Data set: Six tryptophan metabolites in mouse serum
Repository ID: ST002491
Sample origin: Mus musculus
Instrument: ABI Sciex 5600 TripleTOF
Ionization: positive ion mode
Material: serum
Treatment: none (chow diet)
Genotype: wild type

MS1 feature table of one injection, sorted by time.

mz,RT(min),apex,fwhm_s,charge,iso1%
385.1680,12.69,3.1e2,23,-,-
442.2086,12.69,1.9e2,13,-,-
100.9552,12.69,1.3e2,23,-,-
566.3191,12.74,9.4e2,13,1,46
335.2182,12.74,7.4e2,18,-,-
319.1869,12.74,4.9e2,28,-,-
340.2164,12.78,8.6e2,16,-,-
758.6390,12.82,5.6e2,18,-,-
235.1673,12.82,2.6e2,28,-,-
108.0800,12.82,2.6e2,62,-,-
331.2617,12.86,8.6e2,34,-,-
540.3609,12.86,7.7e2,8,-,-
359.2203,12.86,4.5e2,28,-,-
333.2026,12.86,3.4e2,31,-,-
522.3516,12.86,3.4e2,31,-,-
524.3640,12.86,2.9e2,16,-,-
835.6585,12.91,7.8e2,34,-,-
267.1563,12.91,4.2e2,10,-,-
78.9982,12.91,2.0e2,16,-,-
247.1670,12.91,1.8e2,16,-,-
564.3455,12.95,7.9e2,10,-,-
652.3973,12.95,5.4e2,10,-,-
803.9957,12.95,5.1e2,21,-,-
423.7644,12.95,4.6e2,26,-,-
399.7627,12.95,3.6e2,36,-,-
226.1797,12.95,3.0e2,34,-,-
398.3388,12.99,1.3e3,18,-,-
265.1787,12.99,6.4e2,23,-,-
534.3176,12.99,6.3e2,13,-,-
308.2660,12.99,5.5e2,26,-,-
410.7585,12.99,5.3e2,21,-,-
307.1862,12.99,4.9e2,21,-,-
615.3495,13.04,9.1e2,16,-,-
570.3433,13.04,4.8e2,16,-,-
317.1694,13.04,4.7e2,13,-,-
897.5409,13.04,4.7e2,23,-,-
794.0595,13.08,8.6e2,23,-,-
803.5367,13.08,7.6e2,21,-,-
779.5346,13.08,6.5e2,13,-,-
835.0324,13.08,4.6e2,13,-,-
